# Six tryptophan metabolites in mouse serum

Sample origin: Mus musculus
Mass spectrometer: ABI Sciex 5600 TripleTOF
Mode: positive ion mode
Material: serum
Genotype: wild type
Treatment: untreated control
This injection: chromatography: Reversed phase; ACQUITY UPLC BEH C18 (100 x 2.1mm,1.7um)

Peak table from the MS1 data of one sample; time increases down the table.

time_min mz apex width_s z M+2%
17.34 500.3799 1.2e3 24 - -
17.34 384.2951 1.2e3 21 - -
17.34 425.1718 1.2e3 14 - -
17.34 259.1702 1.2e3 10 - -
17.34 497.2780 9.4e2 14 - -
17.34 255.1207 9.4e2 45 - -
17.34 519.2632 8.9e2 12 - -
17.34 585.4186 8.8e2 14 - -
17.34 667.2873 8.4e2 21 - -
17.34 385.2984 7.7e2 17 - -
17.34 491.3717 6.5e2 26 - -
17.34 115.9636 5.3e2 128 - -
17.34 100.9563 5.3e2 131 - -
17.34 548.3468 4.6e2 19 - -
17.34 564.4501 3.1e2 36 - -
17.38 309.1314 1.7e3 112 - -
17.38 686.4688 1.7e3 21 - -
17.38 266.1716 1.6e3 12 - -
17.38 369.3521 1.5e3 178 - -
17.38 457.3493 1.2e3 12 - -
17.38 483.3538 1.2e3 40 - -
17.38 611.4010 1.2e3 29 - -
17.38 495.3179 9.7e2 19 - -
17.38 771.5081 9.1e2 26 - -
17.38 184.9849 8.9e2 43 - -
17.38 659.2893 7.5e2 12 - -
17.38 116.0710 5.9e2 21 - -
17.38 392.2866 5.8e2 52 - -
17.38 354.2486 4.5e2 59 - -
17.38 135.9260 2.6e2 31 - -
17.42 436.2541 1.5e3 24 - -
17.42 569.3887 1.3e3 74 - -
17.42 528.3717 1.2e3 24 - -
17.42 586.4156 1.1e3 26 - -
17.42 699.4862 1.0e3 29 - -
17.42 350.1789 1.0e3 10 - -
17.42 440.3221 9.2e2 26 - -
17.42 591.3734 7.6e2 31 - -
17.42 313.9049 7.4e2 17 - -
17.42 140.0681 5.7e2 52 - -
17.42 445.2400 5.3e2 21 - -
17.42 621.4141 4.9e2 24 - -
17.42 153.1271 4.2e2 12 - -
17.46 318.2278 1.4e3 10 - -
17.46 564.4021 1.4e3 10 1 -
17.46 477.2996 5.9e2 21 - -
17.46 553.4051 3.9e2 12 - -
17.46 339.1813 3.8e2 10 - -
17.50 330.1296 6.3e2 40 - -
17.50 352.2331 5.9e2 19 - -
17.50 556.3687 5.7e2 19 - -
17.50 367.3341 4.9e2 36 - -
17.50 423.2547 3.4e2 29 - -
17.54 583.4002 7.1e2 17 - -
17.54 339.6172 3.4e2 14 - -
17.58 385.3470 6.7e2 38 - -
17.58 469.3622 3.5e2 14 - -
17.58 289.2031 3.1e2 17 - -
17.58 513.3477 2.8e2 24 - -
17.62 665.2668 7.2e2 38 - -
17.62 330.1970 5.6e2 17 - -
17.62 601.4324 4.6e2 12 - -
17.62 471.8399 3.7e2 12 - -
17.62 591.3676 3.4e2 19 - -
17.62 130.1588 2.9e2 38 - -
17.66 619.2847 1.3e3 45 - -
17.66 403.2819 1.3e3 12 - -
17.66 432.2717 7.8e2 12 - -
17.66 612.4051 6.9e2 29 - -
17.66 585.2815 6.0e2 36 - -
17.66 647.5081 5.3e2 12 - -
17.66 614.4138 5.2e2 40 - -
17.66 543.3967 3.5e2 12 - -
17.66 369.2302 3.2e2 21 - -
17.66 53.0155 2.8e2 14 - -
17.70 279.0933 4.5e2 24 - -
17.70 309.6944 4.3e2 10 - -
17.70 383.3310 3.4e2 14 - -
17.74 255.2108 1.3e3 10 - -
17.74 545.3340 2.9e2 19 - -
17.78 628.4277 7.3e2 43 - -
17.78 410.2795 6.7e2 31 - -
17.78 447.3477 4.0e2 10 - -
17.82 675.6775 7.7e2 14 - -
17.82 313.2756 6.7e2 10 - -
17.82 677.2236 6.5e2 40 - -
17.82 623.3086 5.6e2 40 - -
17.82 244.1907 4.9e2 31 - -
17.82 529.3784 3.0e2 19 - -
17.86 597.3032 1.6e3 43 - -
17.86 359.1688 1.4e3 10 - -
17.86 327.2180 1.4e3 10 - -
17.86 221.1533 1.2e3 10 - -
17.86 482.2234 9.4e2 10 - -
17.86 321.3156 6.8e2 29 - -
17.86 303.2349 5.9e2 17 - -
17.86 294.1972 4.7e2 24 - -
17.86 548.3450 4.3e2 17 - -
17.86 418.2504 4.2e2 14 - -
17.86 503.3193 4.1e2 33 - -
17.86 319.2273 4.1e2 33 - -
17.86 249.1846 3.9e2 26 - -
17.86 272.1556 3.2e2 24 - -
17.90 361.2743 1.7e3 14 - -
17.90 337.2742 1.2e3 26 - -
17.90 467.3214 1.2e3 152 - -
17.90 339.1153 1.1e3 36 - -
17.90 512.4674 1.1e3 7 - -
17.90 558.4207 9.6e2 21 - -
17.90 374.2249 9.0e2 17 - -
17.90 313.1432 8.7e2 26 - -
17.90 580.2965 8.6e2 29 - -
17.90 363.3355 8.1e2 14 - -
17.90 390.2520 8.0e2 10 - -
17.90 597.3841 6.9e2 121 - -
17.90 223.9886 6.1e2 48 - -
17.90 370.3557 6.0e2 26 - -
17.90 700.4905 5.9e2 21 - -
17.90 340.1156 5.9e2 33 - -
17.90 376.1713 5.7e2 10 - -
17.90 497.1615 5.6e2 14 - -
17.90 324.2020 5.6e2 38 - -
17.90 678.2245 5.5e2 21 - -
17.90 481.2966 5.5e2 36 - -
17.90 284.2947 5.4e2 17 - -
17.90 620.2895 5.3e2 33 - -
17.90 437.2800 5.3e2 17 - -
17.90 523.3504 4.3e2 33 - -
17.90 173.0783 4.3e2 131 - -
17.90 271.1155 4.1e2 45 - -
17.90 324.2390 3.7e2 26 - -
17.90 154.9669 2.9e2 26 - -
17.90 395.2206 2.7e2 33 - -
17.90 231.1596 2.4e2 26 - -
17.94 659.2500 8.8e2 33 1 -
17.94 658.4728 7.6e2 26 - -
17.94 332.2115 6.3e2 33 - -
17.94 440.2850 6.3e2 24 - -
17.94 345.1909 5.8e2 26 - -
17.94 158.9612 4.5e2 43 - -
17.94 294.1913 4.3e2 17 - -
17.94 433.2809 3.9e2 21 - -
17.94 725.5511 3.2e2 17 - -
17.94 216.1289 2.7e2 26 - -
17.98 376.3192 1.0e3 10 - -
17.98 641.4465 7.7e2 59 - -
17.98 625.4153 6.2e2 26 - -
17.98 184.9858 5.3e2 38 - -
17.98 455.3058 4.8e2 36 - -
17.98 621.4226 4.7e2 14 - -
17.98 310.2265 4.7e2 38 - -
17.98 354.3373 4.0e2 14 - -
17.98 398.1878 4.0e2 29 - -
17.98 471.3370 4.0e2 21 - -
17.98 394.3510 2.8e2 12 - -
17.98 67.0215 2.4e2 24 - -
18.02 388.2524 7.4e2 36 - -
18.02 217.1052 7.0e2 197 - -
18.02 598.3071 6.8e2 26 - -
18.02 584.4086 5.7e2 31 - -
18.02 128.9606 4.1e2 14 - -
18.02 122.9639 4.0e2 126 - -
18.02 140.9947 3.1e2 17 - -
18.02 110.0085 2.6e2 10 - -
18.06 642.4491 6.7e2 40 - -
18.06 482.3328 6.6e2 52 - -
18.06 437.2742 5.7e2 14 - -
18.06 243.8844 5.0e2 40 - -
18.06 526.3601 4.9e2 17 - -
18.06 135.9262 3.0e2 14 - -
18.10 586.4197 4.5e2 19 - -
18.18 429.3212 7.5e2 33 - -
18.22 425.3060 1.6e3 12 - -
18.22 469.3144 9.5e2 17 - -
18.22 280.1784 4.9e2 29 - -
18.26 426.3096 1.6e3 26 - -
18.26 304.2196 1.5e3 12 - -
18.26 171.1377 1.3e3 14 - -
18.26 266.1728 1.2e3 17 - -
18.26 322.2738 1.2e3 12 - -
18.26 165.1276 1.2e3 10 - -
18.26 345.2422 1.1e3 19 - -
18.26 293.1970 1.1e3 90 - -
18.26 169.1222 9.6e2 12 - -
18.26 437.0928 9.4e2 12 - -
18.26 546.3540 8.3e2 24 - -
18.26 542.3231 8.1e2 14 - -
18.26 521.3425 7.9e2 31 - -
18.26 371.3171 7.8e2 24 - -
18.26 459.2535 7.6e2 67 - -
18.26 605.4402 6.8e2 17 - -
18.26 498.3286 6.4e2 26 - -
18.26 236.1643 5.5e2 83 - -
18.26 413.3746 4.5e2 14 - -
18.26 373.1857 4.1e2 24 - -
18.30 179.1426 1.6e3 12 - -
18.30 342.1626 1.6e3 7 - -
18.30 207.1740 1.6e3 12 - -
18.30 357.1968 1.5e3 10 - -
18.30 563.4449 1.5e3 17 - -
18.30 392.2302 1.4e3 17 - -
18.30 277.2170 1.3e3 10 - -
18.30 139.1479 1.3e3 10 - -
18.30 621.4163 1.3e3 19 - -
18.30 181.1583 1.3e3 7 - -
18.30 441.2105 1.2e3 14 - -
18.30 412.2909 1.2e3 19 - -
18.30 454.3021 1.2e3 81 - -
18.30 376.1716 1.1e3 10 - -
18.30 167.1428 1.0e3 10 - -
18.30 313.2359 9.8e2 7 - -
18.30 251.1249 9.6e2 12 - -
18.30 539.3412 9.2e2 19 - -
18.30 211.1325 8.8e2 17 - -
18.30 432.2777 8.7e2 36 - -
18.30 519.2626 8.2e2 12 - -
18.30 221.1897 7.9e2 10 - -
18.30 476.3052 7.9e2 19 - -
18.30 774.5605 5.8e2 24 - -
18.30 78.9987 5.5e2 45 - -
18.33 475.2919 1.7e3 19 - -
18.33 542.3914 1.6e3 14 1 -
18.33 442.3365 1.6e3 14 - -
18.33 385.1807 1.6e3 12 - -
18.33 419.3152 1.5e3 17 - -
18.33 657.4851 1.5e3 12 - -
18.33 599.4358 1.4e3 40 - -
18.33 468.3211 1.4e3 19 - -
18.33 319.1608 1.3e3 14 - -
18.33 497.2740 1.3e3 17 - -
18.33 616.4594 1.2e3 17 1 -
18.33 369.2098 1.1e3 10 - -
18.33 241.1049 1.1e3 78 - -
18.33 226.1820 1.1e3 17 - -
18.33 553.3563 1.1e3 14 - -
18.33 353.2309 1.1e3 17 - -
18.33 251.1839 9.5e2 109 - -
18.33 382.2770 9.3e2 17 - -
18.33 470.3317 8.9e2 36 - -
18.33 363.1630 8.7e2 17 - -
18.33 150.1274 8.4e2 17 - -
18.33 414.2684 8.1e2 31 - -
18.33 384.1782 7.6e2 10 - -
18.33 365.1365 6.9e2 19 - -
18.33 427.2480 6.6e2 21 - -
18.33 415.2372 6.2e2 14 - -
18.33 327.1784 6.0e2 43 - -
18.33 397.1192 4.1e2 14 - -
18.33 315.1449 4.0e2 29 - -
18.37 691.5373 1.2e3 21 - -
18.37 399.2501 1.2e3 17 - -
18.37 338.2194 8.3e2 162 - -
18.37 184.0581 7.8e2 150 - -
18.37 354.2453 7.0e2 24 - -
18.37 480.2804 6.4e2 81 - -
18.37 429.3163 4.9e2 14 - -
18.37 524.3028 4.7e2 29 - -
18.41 379.2813 1.1e3 10 - -
18.41 568.3390 7.2e2 38 - -
18.41 502.3798 5.5e2 29 - -
18.41 136.1121 4.0e2 40 - -
18.41 69.9935 3.8e2 57 - -
18.45 540.4468 1.5e3 26 - -
18.49 323.2582 1.2e3 12 - -
18.53 413.3232 1.3e3 29 - -
18.53 369.2975 1.1e3 10 - -
18.53 435.3670 3.9e2 10 - -
18.57 522.3556 5.8e2 50 - -
18.57 690.4721 4.6e2 29 - -
18.57 479.3958 4.4e2 19 - -
18.57 90.5067 3.4e2 59 - -
18.57 55.0094 2.5e2 12 - -
18.61 124.0867 1.3e3 190 - -
18.61 512.3448 1.1e3 128 - -
18.61 471.3376 6.7e2 24 - -
18.61 678.4699 6.0e2 10 - -
18.61 374.2241 5.7e2 12 - -
18.61 463.3181 5.3e2 19 - -
18.61 614.4087 5.1e2 26 - -
18.61 423.2581 4.7e2 14 - -
18.61 630.4464 4.4e2 21 - -
18.61 556.4051 4.3e2 24 - -
18.61 380.2592 4.2e2 29 - -
18.61 525.2887 3.9e2 26 - -
18.61 597.3836 3.9e2 26 - -
18.61 539.2755 3.8e2 14 - -
18.61 287.1475 3.5e2 59 - -
18.61 398.1860 3.5e2 21 - -
18.61 360.2092 2.7e2 24 - -
18.61 239.1486 2.4e2 14 - -
18.65 325.1778 1.7e3 12 - -
18.65 654.3280 1.2e3 10 - -
18.65 636.3503 9.1e2 10 - -
18.65 563.3800 6.5e2 17 - -
18.65 335.2950 6.4e2 17 - -
18.65 620.3757 6.0e2 12 - -
18.65 297.2797 5.4e2 24 - -
18.65 391.3429 5.1e2 26 - -
18.65 223.9887 4.4e2 57 - -
18.65 383.1805 4.1e2 36 - -
18.65 279.2706 3.7e2 19 - -
18.65 493.8621 3.5e2 19 - -
18.65 451.2952 2.7e2 19 - -
18.69 608.4642 1.7e3 21 1 -
18.69 501.3773 1.5e3 33 - -
18.69 583.4026 1.4e3 19 - -
18.69 674.3100 1.4e3 12 - -
18.69 305.6641 1.1e3 12 - -
18.69 642.3694 1.1e3 10 - -
18.69 308.2044 8.9e2 14 - -
18.69 641.4482 8.8e2 14 1 -
18.69 526.3654 7.9e2 29 1 -
18.69 521.3351 7.3e2 31 - -
18.69 399.3080 6.6e2 24 - -
18.69 303.6648 6.4e2 10 - -
18.69 545.4009 6.4e2 12 - -
18.69 440.3213 6.1e2 26 - -
18.69 482.4047 6.0e2 33 - -
18.69 304.1758 5.9e2 21 - -
18.69 473.2734 5.4e2 33 - -
18.69 341.1587 5.3e2 19 - -
18.69 523.3563 5.3e2 26 - -
18.69 526.2934 4.2e2 50 - -
18.69 509.3328 4.0e2 50 - -
18.69 272.1553 3.7e2 19 - -
18.69 361.2003 3.7e2 24 - -
18.69 551.3514 3.5e2 14 - -
18.69 469.3238 3.5e2 36 - -
18.73 408.3691 1.4e3 29 1 -
18.73 458.3534 7.8e2 29 - -
18.73 184.9853 7.3e2 31 - -
18.73 382.2427 7.1e2 24 - -
18.73 481.2964 6.2e2 17 - -
18.73 686.4684 6.2e2 43 - -
18.73 485.3554 5.7e2 17 - -
18.73 743.5049 5.6e2 14 - -
18.73 354.2511 4.9e2 21 - -
18.73 744.5164 4.4e2 24 - -
18.73 289.1991 4.3e2 21 - -
18.73 683.4525 4.2e2 21 - -
18.73 498.3634 3.5e2 31 - -
18.73 257.2494 3.4e2 19 - -
18.73 656.4358 3.3e2 33 - -
18.73 337.1058 3.0e2 36 - -
18.77 570.3905 6.6e2 38 - -
18.77 597.4097 6.3e2 31 1 -
18.77 108.0806 5.9e2 45 - -
18.77 370.3556 4.6e2 38 - -
18.77 195.1019 4.0e2 45 - -
18.77 455.3113 3.4e2 21 - -
18.77 451.1540 2.7e2 14 - -
18.81 414.3264 5.9e2 24 - -
18.81 388.2483 5.1e2 59 - -
18.81 506.3363 4.6e2 33 - -
18.81 244.1905 3.9e2 21 - -
18.81 344.2296 3.7e2 21 - -
18.81 513.3476 3.6e2 50 - -
18.81 385.2227 3.6e2 12 - -
18.81 294.1942 3.2e2 36 - -
18.81 167.0694 2.7e2 14 - -
18.85 377.2295 3.4e2 19 - -
18.85 393.2086 2.4e2 12 - -
18.89 399.2127 6.3e2 14 - -
18.89 157.0835 3.5e2 76 - -
18.93 319.2628 5.4e2 19 - -
18.93 658.4784 4.4e2 33 - -
18.93 442.2988 3.9e2 29 - -
18.93 279.0958 3.3e2 24 - -
18.97 504.3239 8.2e2 26 - -
18.97 355.2829 4.5e2 12 - -
18.97 846.6096 4.4e2 19 - -
18.97 481.2615 4.4e2 19 - -
18.97 284.2946 4.2e2 48 - -
18.97 310.2252 4.2e2 19 - -
18.97 529.3762 4.1e2 17 - -
18.97 431.2280 4.0e2 26 - -
18.97 601.3357 3.4e2 26 - -
18.97 186.9809 3.1e2 31 - -
18.97 420.3165 3.1e2 24 - -
18.97 344.1779 2.5e2 12 - -
18.97 500.3368 2.4e2 12 - -
19.01 425.2755 1.2e3 17 - -
19.01 374.3269 9.1e2 12 - -
19.01 410.2109 8.6e2 17 - -
19.01 413.2181 6.8e2 17 - -
19.01 411.2195 6.6e2 12 - -
19.01 357.1533 5.6e2 14 - -
19.01 864.6201 5.3e2 10 - -
19.01 411.2732 5.1e2 29 - -
19.01 532.3554 4.9e2 17 - -
19.01 503.3146 4.8e2 31 - -
19.01 442.3028 4.7e2 36 - -
19.01 621.4169 4.6e2 33 - -
19.01 279.1803 4.3e2 50 - -
19.01 540.3790 2.6e2 24 - -
19.01 289.2007 2.3e2 36 - -
19.01 233.1148 2.2e2 31 - -
19.01 587.4183 1.9e2 24 - -
19.05 376.2742 1.5e3 10 - -
19.05 509.2799 1.3e3 21 1 -
